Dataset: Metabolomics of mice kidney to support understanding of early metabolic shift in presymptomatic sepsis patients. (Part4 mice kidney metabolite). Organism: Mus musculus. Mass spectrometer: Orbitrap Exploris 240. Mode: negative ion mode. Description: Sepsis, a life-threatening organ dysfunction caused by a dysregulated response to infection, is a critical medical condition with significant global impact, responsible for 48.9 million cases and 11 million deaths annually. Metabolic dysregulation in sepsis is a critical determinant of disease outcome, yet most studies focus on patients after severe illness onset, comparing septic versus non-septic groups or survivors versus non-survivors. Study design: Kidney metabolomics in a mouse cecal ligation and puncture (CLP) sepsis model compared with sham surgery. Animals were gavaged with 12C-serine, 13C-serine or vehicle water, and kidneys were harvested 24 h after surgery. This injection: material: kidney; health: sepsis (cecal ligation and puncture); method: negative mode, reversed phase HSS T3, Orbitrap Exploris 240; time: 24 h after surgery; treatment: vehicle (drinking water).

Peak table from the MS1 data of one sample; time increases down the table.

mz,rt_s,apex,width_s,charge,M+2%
260.934,157,6.7e4,6,-,-
345.966,158,3.1e5,4,1,33
228.968,158,2.8e5,5,1,-
132.868,158,2.5e5,7,-,-
309.989,158,2.3e5,4,1,-
134.865,158,1.9e5,6,-,-
155.874,158,1.6e5,11,-,-
217.931,158,1.5e5,4,-,-
227.960,158,1.4e5,4,-,-
262.015,158,1.1e5,5,-,-
234.934,158,1.1e5,6,-,-
275.906,158,1.1e5,6,-,-
136.863,158,7.9e4,6,-,-
210.907,158,7.2e4,5,-,-
385.891,158,7.2e4,4,1,-
243.062,159,3.0e5,5,1,-
157.872,159,1.0e5,7,-,-
367.927,159,7.1e4,5,-,-
377.956,160,7.0e4,4,-,-
220.909,162,7.5e4,12,-,-
91.912,165,8.9e4,12,-,-
257.819,166,1.1e5,38,-,-
267.146,167,3.1e5,5,1,-
156.030,168,2.3e5,4,1,-
102.934,168,7.9e4,6,-,-
323.903,171,1.5e5,4,-,-
295.959,171,9.2e4,6,-,-
320.961,171,8.2e4,4,-,-
291.920,172,2.6e5,4,1,-
310.932,172,2.5e5,4,1,37
365.942,172,1.7e5,5,1,33
285.931,172,1.6e5,5,-,-
325.900,172,1.4e5,5,1,25
375.971,172,6.6e4,5,-,-
144.923,177,4.0e5,3,-,-
173.926,177,2.4e5,7,-,-
119.908,177,2.1e5,5,-,-
101.934,177,1.9e5,3,-,-
85.947,177,1.8e5,10,-,-
134.895,177,1.5e5,3,1,-
115.921,177,1.4e5,3,-,-
99.926,177,1.2e5,3,-,-
98.939,177,9.0e4,4,-,-
171.947,177,7.5e4,3,-,-
201.957,177,7.1e4,7,-,-
130.937,177,6.6e4,7,-,-
102.934,179,8.3e4,16,-,-
210.044,181,1.2e5,5,-,-
260.125,181,1.2e5,5,1,-
123.902,183,1.7e5,24,-,-
249.007,185,1.8e5,4,-,-
511.792,185,1.3e5,77,-,-
133.907,185,1.1e5,18,-,-
332.031,185,2.0e5,4,1,-
322.002,185,1.7e5,4,1,36
311.974,185,1.7e5,4,1,73
68.996,188,4.9e5,6,-,-
317.937,191,1.6e5,5,1,62
134.865,191,1.4e5,9,-,-
102.934,191,8.4e4,4,-,-
327.965,191,7.2e4,5,-,-
68.996,191,5.0e5,6,-,-
160.062,191,4.0e5,5,1,-
258.978,191,3.1e5,5,1,-
116.035,191,1.6e5,5,-,-
284.926,191,1.5e5,5,1,57
157.872,191,8.4e4,9,-,-
148.879,196,1.2e5,69,-,-
304.145,196,1.1e5,6,-,-
100.934,196,5.2e5,7,-,-
102.934,197,9.1e4,8,-,-
155.874,198,1.2e5,7,-,-
249.007,198,7.8e4,6,-,-
123.878,199,1.1e5,49,-,-
220.909,199,7.8e4,56,-,-
249.091,202,1.2e5,5,-,-
265.890,203,1.3e5,56,-,-
133.907,205,1.2e5,16,-,-
116.929,207,3.8e5,114,-,-
123.902,207,1.8e5,18,-,-
119.908,207,1.4e5,3,-,-
101.934,207,9.0e4,3,-,-
115.921,207,8.5e4,3,-,-
285.853,207,7.2e4,54,-,-
134.895,207,6.7e4,3,-,-
303.913,208,1.1e5,56,-,-
352.853,208,8.3e4,69,-,-
102.934,208,8.3e4,9,-,-
68.996,210,4.6e5,14,-,-
244.130,210,2.0e5,5,1,-
89.024,211,5.0e5,7,-,-
275.918,211,1.1e5,56,-,-
242.887,211,7.9e4,55,-,-
153.913,212,1.7e5,68,-,-
203.104,213,1.1e5,5,-,-
91.912,213,9.7e4,76,-,-
210.879,214,8.1e4,56,-,-
318.016,214,6.7e4,4,-,-
68.996,214,4.6e5,7,-,-
102.934,215,7.6e4,3,-,-
